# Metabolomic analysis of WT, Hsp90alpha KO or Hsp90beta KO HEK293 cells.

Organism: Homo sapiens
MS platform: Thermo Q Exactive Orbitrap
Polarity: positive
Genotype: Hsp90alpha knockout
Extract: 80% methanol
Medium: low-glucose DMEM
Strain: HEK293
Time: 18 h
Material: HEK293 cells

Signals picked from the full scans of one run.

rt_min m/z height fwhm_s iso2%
11.12 889.771 2.0e5 7 -
11.12 183.733 1.1e5 8 -
11.14 233.059 3.5e5 18 -
11.14 122.257 2.2e5 11 -
11.14 76.021 2.1e5 12 -
11.14 162.021 1.7e5 7 -
11.16 799.241 3.6e5 13 -
11.16 463.125 2.5e5 14 -
11.16 922.256 2.0e5 5 -
11.18 166.098 1.6e5 8 -
11.18 186.052 1.3e5 19 -
11.18 405.197 7.5e4 11 -
11.20 235.022 3.0e5 7 -
11.20 331.126 2.1e5 12 -
11.20 86.051 1.9e5 5 -
11.20 184.022 1.4e5 11 -
11.20 162.022 1.4e5 5 -
11.20 136.089 5.6e4 8 -
11.22 637.156 3.6e5 13 -
11.22 148.072 3.0e5 16 -
11.22 399.144 2.2e5 31 -
11.22 121.668 2.0e5 11 -
11.22 184.102 1.8e5 7 -
11.22 332.068 1.5e5 25 -
11.22 315.149 1.3e5 14 -
11.22 310.462 7.9e4 11 -
11.24 184.254 1.7e5 8 -
11.24 429.056 1.2e5 8 -
11.24 556.742 1.2e5 9 -
11.24 128.265 7.4e4 5 -
11.24 261.155 6.3e4 11 -
11.24 85.028 6.0e4 11 -
11.26 130.044 3.6e5 11 -
11.26 252.107 2.9e5 13 -
11.26 150.072 2.3e5 8 -
11.26 134.063 1.8e5 4 -
11.26 131.047 1.6e5 16 -
11.26 75.031 7.7e4 13 -
11.26 93.065 7.2e4 8 -
11.26 92.000 5.1e4 11 -
11.28 279.129 3.2e5 14 -
11.28 172.060 2.7e5 15 -
11.28 170.057 2.3e5 37 -
11.28 86.353 1.9e5 8 -
11.28 151.073 9.7e4 9 -
11.28 207.058 8.0e4 11 -
11.30 86.051 2.9e5 12 -
11.30 189.087 2.7e5 14 -
11.30 134.063 1.7e5 6 -
11.30 282.118 1.7e5 11 -
11.30 276.118 1.6e5 5 -
11.30 213.098 1.4e5 7 -
11.30 297.120 1.3e5 8 -
11.30 101.751 7.5e4 9 -
11.30 493.091 5.4e4 9 -
11.30 257.978 4.4e4 8 -
11.32 85.048 3.2e5 12 -
11.32 316.133 2.7e5 8 -
11.32 595.158 2.4e5 13 -
11.32 154.017 7.4e4 15 -
11.32 73.707 6.1e4 9 -
11.33 148.013 1.6e5 6 -
11.33 170.039 1.4e5 12 -
11.33 148.081 8.8e4 19 -
11.33 264.047 5.4e4 8 -
11.35 232.140 3.4e5 19 -
11.35 276.084 3.3e5 12 -
11.35 471.140 2.3e5 14 -
11.35 194.084 1.6e5 27 -
11.35 148.108 1.4e5 13 -
11.35 232.101 1.1e5 11 -
11.35 270.064 1.1e5 7 -
11.35 141.066 1.0e5 14 -
11.35 333.060 9.8e4 5 -
11.35 148.012 9.0e4 20 -
11.35 440.145 6.3e4 13 -
11.35 587.182 5.5e4 5 -
11.35 117.074 3.3e4 9 -
11.37 499.142 4.0e5 16 -
11.37 316.076 3.5e5 15 -
11.37 293.091 2.6e5 14 -
11.37 784.243 2.4e5 14 -
11.37 206.152 1.7e5 9 -
11.37 493.122 1.4e5 11 -
11.37 365.112 1.2e5 14 -
11.37 194.048 9.5e4 17 -
11.37 168.032 4.6e4 7 -
11.39 208.092 3.1e5 14 -
11.39 274.068 2.1e5 11 -
11.39 346.047 1.5e5 21 -
11.39 310.056 1.0e5 11 -
11.39 347.167 9.6e4 12 -
11.39 352.054 9.2e4 12 -
11.39 666.131 8.8e4 11 -
11.39 262.150 4.6e4 8 -
11.41 489.114 2.6e5 13 -
11.41 230.140 9.9e4 177 -
11.41 148.076 8.7e4 11 -
11.41 184.095 8.0e4 13 -
11.41 81.053 7.2e4 8 -
11.41 340.081 6.9e4 24 -
11.41 167.048 5.2e4 6 -
11.41 353.087 3.5e4 18 -
11.43 353.108 2.2e5 18 -
11.43 623.160 1.8e5 15 -
11.43 404.235 1.2e5 29 -
11.43 86.060 9.9e4 384 -
11.43 296.117 8.9e4 12 -
11.43 773.137 6.3e4 13 -
11.43 140.107 3.6e4 6 -
11.45 90.091 2.4e5 140 -
11.45 137.055 2.3e5 5 -
11.45 163.079 1.9e5 15 -
11.45 309.129 8.7e4 18 -
11.45 201.087 7.1e4 17 -
11.47 202.180 1.5e5 368 -
11.47 129.066 9.9e4 60 -
11.47 494.131 9.8e4 14 -
11.47 487.180 9.7e4 9 -
11.47 195.088 9.2e4 368 -
11.47 124.039 7.5e4 11 -
11.47 790.103 6.9e4 8 -
11.47 82.048 5.4e4 11 -
11.47 186.185 4.9e4 26 -
11.47 184.111 4.6e4 8 -
11.47 424.156 3.1e4 9 -
11.47 169.097 3.0e4 13 -
11.49 204.134 1.9e5 9 -
11.49 130.123 9.7e4 380 -
11.49 101.071 9.1e4 32 -
11.51 304.114 3.9e5 13 -
11.51 157.061 2.1e5 15 -
11.51 308.076 1.5e5 7 -
11.51 116.107 1.3e5 366 -
11.51 326.095 1.3e5 12 -
11.51 277.103 1.2e5 11 -
11.51 72.081 9.3e4 369 -
11.51 323.101 7.8e4 18 -
11.51 412.041 7.5e4 18 -
11.51 99.055 7.2e4 20 -
11.51 236.113 6.6e4 7 -
11.51 130.057 6.1e4 19 -
11.51 427.132 5.9e4 8 -
11.51 98.060 5.1e4 9 -
11.51 135.042 5.0e4 9 -
11.53 452.187 1.4e5 12 -
11.53 328.125 1.3e5 12 -
11.53 519.178 9.7e4 17 -
11.53 134.039 9.6e4 13 -
11.53 123.100 8.7e4 11 -
11.53 170.042 7.3e4 14 -
11.53 157.074 5.5e4 29 -
11.53 318.048 5.4e4 6 -
11.53 158.096 4.9e4 13 -
11.53 184.040 4.1e4 12 -
11.53 234.076 2.9e4 9 -
11.55 507.111 2.8e5 18 -
11.55 137.055 2.6e5 8 -
11.55 144.982 1.9e5 20 -
11.55 175.071 1.6e5 13 -
11.55 451.167 1.6e5 12 -
11.55 258.074 1.5e5 13 -
11.55 74.024 1.4e5 13 -
11.55 611.196 8.7e4 8 -
11.55 177.033 7.4e4 19 -
11.55 400.145 6.1e4 12 -
11.55 171.095 6.0e4 9 -
11.55 140.082 5.7e4 8 -
11.55 119.090 5.1e4 39 -
11.55 150.055 4.2e4 9 -
11.55 158.117 2.9e4 6 -
11.57 116.034 2.4e5 14 -
11.57 306.075 1.8e5 30 -
11.57 130.055 1.6e5 22 -
11.57 154.097 9.3e4 375 -
11.57 333.086 9.3e4 18 -
11.57 137.071 9.1e4 363 -
11.57 142.123 8.8e4 38 -
11.57 197.165 8.0e4 368 -
11.57 305.117 6.4e4 8 -
11.57 617.135 5.5e4 12 -
11.59 157.080 2.3e5 45 -
11.59 238.092 9.2e4 18 -
11.59 146.980 8.6e4 17 -
11.59 148.087 7.4e4 15 -
11.59 275.052 7.1e4 13 -
11.59 140.002 6.7e4 14 -
11.59 144.138 6.1e4 8 -
11.59 258.128 5.5e4 14 -
11.59 90.273 2.9e4 11 -
11.61 268.102 2.5e5 19 -
11.61 201.066 1.9e5 378 -
11.61 226.101 1.8e5 22 -
11.61 206.048 1.7e5 12 -
11.61 139.058 1.2e5 14 -
11.61 203.053 1.2e5 14 -
11.61 366.114 1.2e5 5 -
11.61 174.086 1.0e5 13 -
11.61 303.067 9.5e4 12 -
11.61 910.200 9.1e4 8 -
11.61 441.121 9.0e4 6 -
11.61 133.105 8.7e4 102 -
11.61 288.138 8.4e4 17 -
11.61 792.210 7.6e4 7 -
11.61 416.142 7.1e4 8 -
11.61 322.070 6.2e4 17 -
11.61 238.102 5.9e4 11 -
11.61 488.138 5.3e4 11 -
11.61 187.108 4.8e4 7 -
11.63 435.101 3.3e5 9 -
11.63 171.113 2.6e5 378 -
11.63 207.097 1.9e5 12 -
11.63 505.143 1.6e5 7 -
11.63 187.079 1.4e5 12 -
11.63 308.109 1.3e5 13 -
11.63 150.085 1.1e5 17 -
11.63 177.062 1.1e5 11 -
11.63 932.180 1.0e5 11 -
11.63 319.161 1.0e5 18 -
11.63 194.118 9.2e4 38 -
11.63 244.079 7.7e4 14 -
11.63 323.108 6.9e4 5 -
11.63 182.081 6.1e4 23 -
11.63 392.287 5.0e4 23 -
11.63 420.259 4.8e4 20 -
11.63 320.065 4.7e4 13 -
11.63 310.469 3.0e4 15 -
11.65 192.096 3.8e5 13 -
11.65 625.101 3.6e5 9 -
11.65 143.072 2.9e5 13 -
11.65 410.140 2.7e5 9 25
11.65 337.124 2.5e5 9 -
11.65 631.125 2.2e5 14 -
11.65 330.065 2.1e5 9 -
11.65 132.065 1.4e5 49 -
11.65 750.172 1.1e5 8 -
11.65 926.157 9.3e4 8 -
11.65 208.100 7.4e4 10 -
11.65 222.144 7.4e4 11 -
11.65 319.090 7.2e4 8 -
11.65 511.163 6.7e4 8 -
11.65 198.097 6.4e4 15 -
11.65 213.142 6.1e4 18 -
11.65 346.027 6.1e4 14 -
11.65 185.092 5.9e4 90 -
11.65 166.053 5.7e4 15 -
11.65 207.088 5.4e4 25 -
11.65 101.752 4.2e4 20 -
11.67 285.069 3.8e5 9 -
11.67 168.065 3.8e5 14 -
11.67 209.103 2.2e5 11 -
11.67 478.159 1.0e5 11 -
11.67 249.054 9.5e4 7 -
11.67 238.071 7.5e4 36 -
11.67 143.081 6.9e4 13 -
11.67 199.044 6.7e4 15 -
11.67 373.137 6.6e4 7 -
11.67 151.087 6.5e4 27 -
11.67 916.223 6.5e4 11 -
11.67 125.090 5.5e4 9 -
11.67 226.068 4.6e4 14 -
11.67 332.069 4.5e4 12 -
11.67 199.169 4.0e4 24 -
11.69 475.160 2.4e5 13 -
11.69 647.084 8.1e4 9 -
11.69 280.112 5.7e4 10 -
11.69 100.039 4.5e4 8 -
11.69 125.107 4.5e4 14 -
11.69 172.097 4.0e4 45 -
11.69 149.023 3.8e4 25 -
11.71 292.102 2.9e5 11 -
11.71 148.079 1.4e5 19 -
11.71 280.103 7.4e4 15 -
11.71 653.106 6.0e4 8 -
11.71 297.119 5.9e4 7 -
11.71 219.134 5.8e4 8 -
11.71 228.027 5.0e4 10 -
11.71 77.317 3.7e4 5 -
11.71 76.076 3.6e4 11 -
11.71 237.196 3.3e4 6 -
11.73 315.130 2.9e5 13 -
11.73 540.126 1.2e5 10 -
11.73 825.186 7.8e4 7 -
11.73 464.235 6.3e4 10 -
11.73 178.071 4.4e4 12 -
11.73 174.112 3.5e4 16 -
11.75 290.146 3.9e5 12 -
11.75 105.042 2.0e5 36 -
11.75 498.145 1.1e5 13 -
11.75 831.208 6.0e4 7 -
11.75 172.152 4.9e4 13 -
11.75 137.065 4.3e4 6 -
11.75 144.102 3.4e4 27 -
11.75 261.155 3.2e4 6 -
11.75 172.116 2.9e4 12 -
11.77 530.150 3.0e5 8 -
11.77 338.115 1.2e5 10 -
11.77 478.171 9.1e4 32 -
11.77 227.060 5.8e4 19 -
11.77 173.128 5.5e4 23 -
11.77 516.162 4.6e4 6 -
11.77 167.048 4.0e4 8 -
11.77 485.155 3.9e4 7 -
11.77 186.112 3.6e4 12 -
11.77 510.115 3.4e4 6 -
11.77 175.756 3.3e4 5 -
11.79 277.139 2.9e5 12 -
11.79 546.113 1.5e5 8 -
11.79 261.051 1.3e5 10 -
11.79 295.150 7.2e4 20 -
11.79 234.077 6.3e4 17 -
11.79 527.141 5.2e4 7 -
11.79 182.032 4.3e4 13 -
11.79 202.107 3.2e4 14 -
11.81 262.139 2.6e5 13 -
11.81 406.140 2.2e5 10 -
11.81 260.053 2.0e5 12 -
11.81 613.159 1.0e5 26 -
11.81 461.136 7.2e4 8 -
11.81 152.037 6.2e4 13 -
11.81 170.096 6.2e4 31 -
11.81 267.038 6.0e4 7 -
11.81 199.180 3.8e4 31 -
11.81 138.086 3.1e4 8 -
11.81 241.081 3.0e4 26 -
11.81 146.165 3.0e4 5 -
11.83 261.030 1.5e5 10 -
11.83 110.071 1.2e5 44 -
11.83 258.109 1.2e5 23 -
11.83 501.061 8.5e4 8 -
11.83 158.081 8.1e4 17 -
11.83 206.077 7.9e4 30 -
11.83 428.122 7.7e4 8 -
11.83 175.119 7.2e4 23 -
11.83 248.067 7.0e4 7 -
11.83 155.081 4.7e4 12 -
11.83 126.091 3.9e4 31 -
11.83 79.823 3.9e4 5 -
11.83 337.079 3.9e4 19 -
11.83 155.118 3.8e4 38 -
11.83 200.023 3.7e4 26 -
11.85 235.092 2.3e5 37 -
11.85 301.170 1.8e5 35 -
11.85 142.026 1.5e5 17 -
11.85 434.161 9.7e4 12 -
11.85 390.198 9.1e4 12 -
11.85 467.124 7.0e4 8 -
11.85 259.092 6.6e4 10 -
11.85 322.016 6.3e4 16 -
11.85 535.081 6.3e4 5 -
11.85 480.142 4.7e4 5 -
11.85 302.048 4.5e4 10 -
11.85 126.128 4.4e4 349 -
11.85 482.120 4.3e4 7 -
11.85 204.123 3.9e4 23 -
11.85 161.092 3.5e4 26 -
11.85 172.169 3.1e4 31 -
11.87 88.021 1.7e5 8 -
11.87 320.021 1.6e5 17 -
11.87 735.166 7.0e4 6 -
11.87 486.107 6.2e4 6 -
11.87 278.994 6.0e4 10 -
11.87 202.123 5.8e4 13 -
11.87 448.152 4.8e4 6 -
11.87 193.057 4.2e4 6 -
11.87 234.133 4.0e4 14 -
11.87 398.098 3.8e4 6 -
11.87 168.096 3.6e4 19 -
11.87 331.002 3.5e4 24 -
11.87 70.065 3.5e4 96 -
11.89 276.155 3.5e5 11 -
11.89 456.092 3.1e5 7 -
11.89 173.021 2.0e5 12 -
11.89 190.107 1.0e5 60 -
11.89 513.099 9.3e4 11 -
11.89 178.053 7.5e4 13 -
11.89 160.043 7.2e4 6 -
11.89 656.177 7.1e4 6 -
11.89 186.107 6.5e4 24 -
11.89 177.069 5.9e4 8 -
11.89 287.146 5.1e4 10 -
11.89 353.062 5.1e4 6 -
11.89 409.048 4.8e4 6 -
11.89 179.064 4.0e4 10 -
11.89 207.159 3.9e4 20 -
11.89 154.086 3.7e4 11 -
11.89 117.074 3.5e4 20 -
11.89 191.128 3.3e4 13 -
11.91 337.171 2.8e5 13 -
11.91 242.077 2.7e5 12 -
11.91 255.064 1.6e5 13 -
11.91 175.054 1.0e5 14 -
11.91 450.105 7.3e4 8 -
11.91 342.188 6.7e4 13 -
11.91 140.011 5.7e4 10 -
11.91 420.056 4.6e4 13 -
11.91 286.021 4.3e4 6 -
11.91 187.107 3.3e4 30 -
11.91 89.115 3.2e4 14 -
11.91 260.812 3.1e4 5 -
